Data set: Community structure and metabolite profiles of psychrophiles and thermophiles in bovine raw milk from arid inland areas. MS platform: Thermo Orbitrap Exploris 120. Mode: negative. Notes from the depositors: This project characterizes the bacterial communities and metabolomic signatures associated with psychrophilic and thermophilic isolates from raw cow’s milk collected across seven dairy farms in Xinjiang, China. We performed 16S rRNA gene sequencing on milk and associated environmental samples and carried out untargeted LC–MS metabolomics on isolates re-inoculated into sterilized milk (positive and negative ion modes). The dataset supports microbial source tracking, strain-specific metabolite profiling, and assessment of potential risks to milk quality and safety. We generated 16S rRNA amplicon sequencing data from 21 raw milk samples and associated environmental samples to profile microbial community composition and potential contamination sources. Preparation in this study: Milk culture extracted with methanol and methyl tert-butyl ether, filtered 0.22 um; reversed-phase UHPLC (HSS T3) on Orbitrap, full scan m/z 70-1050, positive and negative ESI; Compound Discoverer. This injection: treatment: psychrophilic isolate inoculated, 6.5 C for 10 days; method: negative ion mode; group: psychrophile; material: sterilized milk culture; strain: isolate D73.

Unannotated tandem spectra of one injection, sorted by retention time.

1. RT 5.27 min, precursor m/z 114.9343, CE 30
<pre>
#1 57.7888[4]
#2 64.7483[4]
#3 114.9344[100]
</pre>

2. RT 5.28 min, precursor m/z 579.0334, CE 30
<pre>
#1 116.9287[100]
#2 124.7403[9]
#3 325.7763[9]
</pre>

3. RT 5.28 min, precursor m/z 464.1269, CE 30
<pre>
#1 61.9885[100]
#2 116.9285[3]
#3 165.0128[2]
#4 419.0515[10]
</pre>

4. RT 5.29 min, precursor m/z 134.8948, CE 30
<pre>
#1 134.0476[2]
#2 134.8670[8]
#3 134.8950[100]
#4 134.9221[1]
#5 134.9399[1]
#6 135.0316[1]
#7 135.0455[1]
</pre>

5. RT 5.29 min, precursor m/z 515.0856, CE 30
<pre>
#1 148.9858[4]
#2 298.6790[4]
#3 334.1770[5]
#4 347.0116[100]
#5 348.0122[9]
#6 401.3741[5]
#7 461.0991[20]
</pre>

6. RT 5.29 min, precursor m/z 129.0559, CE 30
<pre>
#1 59.0141[93]
#2 129.0564[100]
</pre>

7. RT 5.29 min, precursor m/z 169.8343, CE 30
<pre>
#1 125.0246[86]
#2 132.8684[44]
#3 134.8656[100]
#4 141.1666[11]
#5 169.8344[34]
</pre>

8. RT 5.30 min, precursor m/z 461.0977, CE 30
<pre>
#1 329.0025[28]
#2 347.0112[12]
#3 437.0783[11]
#4 461.0980[100]
</pre>

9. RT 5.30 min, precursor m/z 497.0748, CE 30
<pre>
#1 53.7883[100]
#2 63.0703[89]
#3 74.2926[81]
#4 95.4437[84]
#5 98.6897[96]
#6 219.5001[98]
</pre>

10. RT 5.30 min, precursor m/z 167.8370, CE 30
<pre>
#1 62.6469[11]
#2 67.7774[10]
#3 79.2311[9]
#4 127.2344[10]
#5 132.8681[100]
#6 161.7635[11]
#7 167.8369[36]
</pre>

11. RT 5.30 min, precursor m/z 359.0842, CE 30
<pre>
#1 183.0485[10]
#2 226.9871[100]
#3 269.0352[84]
#4 353.7489[11]
</pre>

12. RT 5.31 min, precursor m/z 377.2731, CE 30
<pre>
#1 75.0920[13]
#2 116.9288[100]
#3 309.1532[12]
#4 334.8012[11]
#5 358.8481[17]
</pre>

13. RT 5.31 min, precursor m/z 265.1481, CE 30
<pre>
#1 96.9603[17]
#2 265.1481[100]
</pre>

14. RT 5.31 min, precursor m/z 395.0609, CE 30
<pre>
#1 54.9950[54]
#2 61.9629[44]
#3 92.0059[44]
#4 116.9292[62]
#5 192.0584[48]
#6 265.1488[100]
</pre>

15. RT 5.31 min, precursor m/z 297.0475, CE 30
<pre>
#1 183.0138[37]
#2 278.8195[24]
#3 281.0157[30]
#4 297.0465[100]
</pre>

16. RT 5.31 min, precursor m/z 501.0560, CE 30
<pre>
#1 65.0907[40]
#2 98.9506[54]
#3 116.9300[71]
#4 142.1197[41]
#5 231.0157[98]
#6 372.2553[45]
#7 439.0201[76]
#8 455.0229[64]
#9 472.0173[100]
</pre>

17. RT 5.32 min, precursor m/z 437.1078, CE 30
<pre>
#1 116.9288[100]
#2 117.9292[7]
#3 269.0344[55]
#4 297.1549[12]
#5 356.2206[3]
#6 391.2346[4]
#7 395.0392[3]
#8 401.1287[4]
#9 419.3652[7]
</pre>

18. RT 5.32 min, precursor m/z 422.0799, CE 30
<pre>
#1 53.6021[30]
#2 61.9885[100]
#3 83.6291[31]
#4 111.3160[32]
#5 355.6677[32]
</pre>

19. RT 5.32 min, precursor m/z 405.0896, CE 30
<pre>
#1 116.9286[100]
#2 177.9950[14]
#3 226.9884[60]
#4 269.0350[39]
#5 364.6507[15]
</pre>

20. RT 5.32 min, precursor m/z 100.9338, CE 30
<pre>
#1 57.0347[1]
#2 59.0140[1]
#3 73.0297[3]
#4 100.9338[100]
</pre>

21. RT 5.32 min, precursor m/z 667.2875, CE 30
<pre>
#1 96.9600[4]
#2 265.1483[100]
#3 266.1515[6]
#4 356.1475[3]
#5 358.1684[3]
#6 475.3603[3]
</pre>

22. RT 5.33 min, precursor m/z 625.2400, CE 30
<pre>
#1 156.1428[4]
#2 265.1481[100]
#3 266.1520[7]
#4 611.4467[5]
</pre>

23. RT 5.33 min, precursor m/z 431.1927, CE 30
<pre>
#1 116.9286[11]
#2 121.0405[10]
#3 162.9161[16]
#4 177.9044[11]
#5 178.9116[22]
#6 324.6821[9]
#7 386.8350[10]
#8 413.1876[13]
#9 431.1945[100]
</pre>

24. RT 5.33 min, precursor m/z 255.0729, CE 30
<pre>
#1 52.5432[81]
#2 65.1464[78]
#3 70.7350[82]
#4 73.9135[84]
#5 74.5507[74]
#6 100.1568[100]
#7 112.0937[82]
</pre>

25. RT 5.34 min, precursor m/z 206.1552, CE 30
<pre>
#1 54.7330[4]
#2 90.1763[4]
#3 108.9401[4]
#4 113.6672[4]
#5 124.6405[3]
#6 206.1553[100]
</pre>

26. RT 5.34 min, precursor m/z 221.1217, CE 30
<pre>
#1 50.1747[100]
#2 58.9394[96]
#3 116.1110[91]
#4 174.6145[100]
</pre>

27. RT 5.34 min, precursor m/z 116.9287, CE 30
<pre>
#1 73.0296[1]
#2 99.9258[2]
#3 116.9287[100]
</pre>

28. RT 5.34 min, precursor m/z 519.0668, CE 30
<pre>
#1 58.9154[68]
#2 81.2768[76]
#3 96.2844[60]
#4 160.9649[68]
#5 349.0110[100]
</pre>

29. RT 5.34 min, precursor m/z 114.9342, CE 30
<pre>
#1 49.8498[4]
#2 60.7507[3]
#3 62.2686[4]
#4 63.1766[3]
#5 75.6989[4]
#6 98.3998[4]
#7 114.9345[100]
</pre>

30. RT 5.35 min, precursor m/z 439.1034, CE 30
<pre>
#1 84.8874[64]
#2 104.0731[57]
#3 116.8912[62]
#4 123.1384[67]
#5 269.0341[100]
#6 372.0589[66]
#7 382.9744[63]
</pre>

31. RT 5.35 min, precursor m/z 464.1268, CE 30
<pre>
#1 61.9885[100]
#2 116.9289[5]
#3 419.0511[9]
</pre>

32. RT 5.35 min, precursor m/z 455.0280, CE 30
<pre>
#1 53.6240[22]
#2 60.0961[20]
#3 72.8181[21]
#4 89.5584[19]
#5 172.3032[21]
#6 175.4391[21]
#7 284.6295[24]
#8 391.2356[87]
#9 409.2441[100]
</pre>

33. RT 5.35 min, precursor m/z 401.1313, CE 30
<pre>
#1 214.2649[3]
#2 269.0342[100]
#3 270.0347[7]
#4 336.2203[3]
</pre>

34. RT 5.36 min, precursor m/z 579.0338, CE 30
<pre>
#1 73.6435[8]
#2 116.9286[100]
#3 121.1222[7]
#4 376.3064[9]
</pre>

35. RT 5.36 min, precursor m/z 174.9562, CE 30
<pre>
#1 44.9984[16]
#2 112.0495[13]
#3 116.9278[14]
#4 130.0592[15]
#5 146.9615[100]
#6 174.9574[14]
</pre>

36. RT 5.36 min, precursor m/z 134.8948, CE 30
<pre>
#1 134.0477[2]
#2 134.8671[8]
#3 134.8949[100]
#4 134.9221[1]
#5 134.9395[1]
#6 135.0315[1]
#7 135.0457[1]
</pre>

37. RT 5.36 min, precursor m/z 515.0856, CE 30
<pre>
#1 132.1184[4]
#2 236.7938[4]
#3 270.7589[4]
#4 347.0117[100]
#5 347.0635[8]
#6 348.0121[7]
#7 461.0979[22]
</pre>

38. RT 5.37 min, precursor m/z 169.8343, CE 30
<pre>
#1 44.0252[7]
#2 70.9863[7]
#3 125.0244[54]
#4 132.8682[26]
#5 134.8658[100]
#6 169.8345[32]
</pre>

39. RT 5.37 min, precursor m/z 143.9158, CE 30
<pre>
#1 99.9260[100]
#2 100.9341[29]
#3 132.9467[7]
#4 143.9165[24]
</pre>

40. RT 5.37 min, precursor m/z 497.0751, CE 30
<pre>
#1 66.0713[58]
#2 196.2054[63]
#3 197.8713[56]
#4 227.2766[61]
#5 461.0970[100]
</pre>

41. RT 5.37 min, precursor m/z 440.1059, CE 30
<pre>
#1 51.9062[100]
#2 77.0282[84]
#3 108.9970[78]
#4 350.3154[81]
</pre>

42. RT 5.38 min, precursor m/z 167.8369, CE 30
<pre>
#1 83.3625[9]
#2 128.8546[11]
#3 132.8680[100]
#4 167.8370[32]
</pre>

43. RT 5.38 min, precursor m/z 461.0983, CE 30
<pre>
#1 108.0005[14]
#2 110.1031[14]
#3 329.0035[46]
#4 379.2055[15]
#5 387.6696[15]
#6 461.0978[100]
</pre>

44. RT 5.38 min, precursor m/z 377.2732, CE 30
<pre>
#1 51.2502[69]
#2 116.9291[100]
#3 140.5854[76]
#4 212.8716[68]
#5 316.6392[72]
</pre>

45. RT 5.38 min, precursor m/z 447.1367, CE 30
<pre>
#1 137.8948[3]
#2 251.0632[4]
#3 269.0342[100]
#4 270.0342[6]
</pre>

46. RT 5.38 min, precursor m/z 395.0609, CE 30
<pre>
#1 61.9436[19]
#2 116.9291[100]
#3 166.0366[17]
#4 194.9063[33]
#5 226.9874[87]
#6 269.0349[68]
#7 349.0107[57]
#8 359.0869[19]
</pre>

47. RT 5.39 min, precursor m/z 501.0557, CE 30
<pre>
#1 58.9245[23]
#2 116.9291[57]
#3 231.0162[66]
#4 233.0427[24]
#5 279.7334[24]
#6 400.2377[24]
#7 439.0191[58]
#8 465.0376[34]
#9 472.0173[100]
</pre>

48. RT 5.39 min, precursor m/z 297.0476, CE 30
<pre>
#1 215.1873[19]
#2 278.8175[29]
#3 281.0139[35]
#4 297.0496[100]
</pre>

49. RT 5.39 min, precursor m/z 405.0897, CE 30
<pre>
#1 148.1053[25]
#2 226.9879[100]
#3 269.0342[68]
#4 366.1245[27]
</pre>

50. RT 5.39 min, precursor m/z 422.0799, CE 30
<pre>
#1 61.9886[100]
#2 61.9921[17]
#3 121.8753[21]
#4 149.0633[20]
</pre>

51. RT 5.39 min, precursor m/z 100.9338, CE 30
<pre>
#1 57.0347[1]
#2 59.0140[1]
#3 73.0296[3]
#4 100.9338[100]
</pre>

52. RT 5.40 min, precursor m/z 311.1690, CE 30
<pre>
#1 80.8753[4]
#2 163.0771[6]
#3 195.9958[4]
#4 205.0874[5]
#5 241.0991[4]
#6 257.7776[4]
#7 311.1692[100]
</pre>

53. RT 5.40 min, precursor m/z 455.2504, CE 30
<pre>
#1 63.1748[15]
#2 159.5178[16]
#3 193.7183[15]
#4 349.7477[17]
#5 391.2343[100]
#6 409.2452[89]
</pre>

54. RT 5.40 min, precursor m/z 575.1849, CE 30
<pre>
#1 173.0455[36]
#2 245.0919[15]
#3 274.8816[100]
#4 275.8794[17]
#5 388.9682[89]
#6 389.9713[16]
#7 406.9855[20]
</pre>

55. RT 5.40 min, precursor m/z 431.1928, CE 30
<pre>
#1 107.0455[6]
#2 149.1848[8]
#3 162.9167[12]
#4 177.9037[10]
#5 178.9113[30]
#6 413.1847[18]
#7 431.1925[100]
</pre>

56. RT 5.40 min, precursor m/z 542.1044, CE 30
<pre>
#1 61.9884[100]
#2 127.0738[18]
#3 298.0426[15]
#4 342.0363[14]
#5 417.3390[14]
</pre>

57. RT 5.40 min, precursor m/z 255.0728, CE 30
<pre>
#1 67.3393[83]
#2 68.6825[85]
#3 203.8490[100]
</pre>

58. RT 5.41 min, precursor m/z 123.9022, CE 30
<pre>
#1 62.7083[4]
#2 66.4007[5]
#3 67.1746[5]
#4 81.6179[5]
#5 86.4038[7]
#6 123.9024[100]
</pre>

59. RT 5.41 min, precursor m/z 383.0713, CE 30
<pre>
#1 51.2052[51]
#2 53.5886[47]
#3 61.1821[51]
#4 204.2888[57]
#5 337.3477[100]
</pre>

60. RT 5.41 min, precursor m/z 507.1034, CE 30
<pre>
#1 401.2224[58]
#2 461.0991[100]
#3 462.0979[22]
</pre>
